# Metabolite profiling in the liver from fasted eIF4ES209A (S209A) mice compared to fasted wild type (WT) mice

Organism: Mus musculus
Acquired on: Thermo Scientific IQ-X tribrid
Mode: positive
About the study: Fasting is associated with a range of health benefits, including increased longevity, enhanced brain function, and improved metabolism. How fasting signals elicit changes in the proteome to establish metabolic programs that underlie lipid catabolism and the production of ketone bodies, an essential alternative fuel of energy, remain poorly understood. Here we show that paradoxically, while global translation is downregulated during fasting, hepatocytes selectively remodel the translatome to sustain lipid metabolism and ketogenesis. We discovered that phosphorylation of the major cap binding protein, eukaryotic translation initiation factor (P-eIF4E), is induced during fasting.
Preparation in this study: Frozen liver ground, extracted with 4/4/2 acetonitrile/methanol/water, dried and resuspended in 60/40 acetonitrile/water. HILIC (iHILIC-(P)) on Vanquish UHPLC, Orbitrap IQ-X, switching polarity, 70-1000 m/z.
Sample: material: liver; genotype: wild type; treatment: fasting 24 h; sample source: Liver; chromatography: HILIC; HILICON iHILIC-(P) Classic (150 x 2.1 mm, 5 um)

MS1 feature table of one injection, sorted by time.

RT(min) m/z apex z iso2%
6.85 143.082 6.0e4 - -
6.85 158.118 5.9e4 - -
6.85 722.868 5.7e4 - -
6.85 296.126 5.7e4 - -
6.85 113.071 5.2e4 - -
6.85 400.245 5.1e4 - -
6.85 168.066 5.0e4 - -
6.85 192.124 5.0e4 - -
6.85 348.178 4.9e4 - -
6.85 208.064 4.7e4 - -
6.85 313.177 4.6e4 - -
6.85 329.146 4.5e4 - -
6.85 347.103 4.5e4 - -
6.85 149.023 3.7e4 - -
6.85 83.043 3.6e4 - -
6.88 229.118 5.9e5 1 -
6.88 190.108 4.6e5 1 -
6.88 234.077 3.3e5 1 -
6.88 286.140 3.1e5 1 -
6.88 306.155 2.8e5 - -
6.88 359.204 2.0e5 - -
6.88 276.156 1.9e5 - -
6.88 318.166 1.8e5 - -
6.88 100.039 1.6e5 - -
6.88 220.064 1.6e5 - -
6.88 272.113 1.1e5 - -
6.88 212.084 9.7e4 - -
6.88 223.093 9.0e4 - -
6.88 112.051 7.4e4 - -
6.88 374.158 7.2e4 - -
6.88 194.118 6.6e4 - -
6.88 193.064 6.0e4 - -
6.88 246.134 5.8e4 - -
6.88 178.071 5.5e4 - -
6.88 198.209 5.2e4 - -
6.88 318.130 5.1e4 - -
6.88 188.128 5.1e4 - -
6.88 271.167 5.1e4 - -
6.88 296.135 4.9e4 - -
6.88 226.144 4.2e4 - -
6.88 206.060 4.2e4 - -
6.88 114.091 3.7e4 - -
6.88 158.097 3.7e4 - -
6.90 261.120 4.4e5 - -
6.90 348.166 3.0e5 1 -
6.90 389.240 1.6e5 - -
6.90 328.153 1.5e5 - -
6.90 127.039 1.4e5 - -
6.90 298.097 1.3e5 - -
6.90 97.028 1.1e5 - -
6.90 148.061 1.0e5 - -
6.90 282.101 9.9e4 - -
6.90 245.113 9.8e4 - -
6.90 356.147 9.1e4 - -
6.90 204.098 9.0e4 - -
6.90 339.140 8.8e4 - -
6.90 126.055 7.2e4 - -
6.90 246.109 6.1e4 - -
6.90 235.064 5.7e4 - -
6.90 392.192 5.1e4 - -
6.90 270.648 4.5e4 - -
6.93 184.074 5.3e5 - -
6.93 203.139 4.5e5 - -
6.93 144.066 4.4e5 - -
6.93 297.112 3.4e5 - -
6.93 284.134 3.2e5 1 -
6.93 344.148 3.1e5 - -
6.93 85.028 2.4e5 - -
6.93 200.092 2.4e5 - -
6.93 294.137 2.3e5 - -
6.93 218.103 2.2e5 - -
6.93 380.156 1.9e5 - -
6.93 110.071 1.9e5 - -
6.93 130.123 1.9e5 - -
6.93 145.050 1.8e5 - -
6.93 227.103 1.6e5 - -
6.93 370.198 1.5e5 - -
6.93 204.087 1.1e5 - -
6.93 133.032 9.7e4 - -
6.93 150.058 8.6e4 - -
6.93 315.159 8.3e4 - -
6.93 123.964 8.3e4 - -
6.93 216.087 7.8e4 - -
6.93 341.140 7.3e4 - -
6.93 194.103 6.6e4 - -
6.93 158.154 6.4e4 - -
6.93 578.206 6.1e4 - -
6.93 338.181 5.8e4 - -
6.93 360.189 5.3e4 - -
6.93 163.060 4.9e4 - -
6.93 376.155 4.6e4 - -
6.93 109.028 3.9e4 - -
6.95 136.062 4.8e5 - -
6.95 362.102 1.4e5 - -
6.95 340.108 1.0e5 - -
6.95 105.068 8.7e4 - -
6.95 337.108 7.3e4 - -
6.95 238.093 6.4e4 - -
6.95 250.075 5.5e4 - -
6.98 86.060 4.6e5 - -
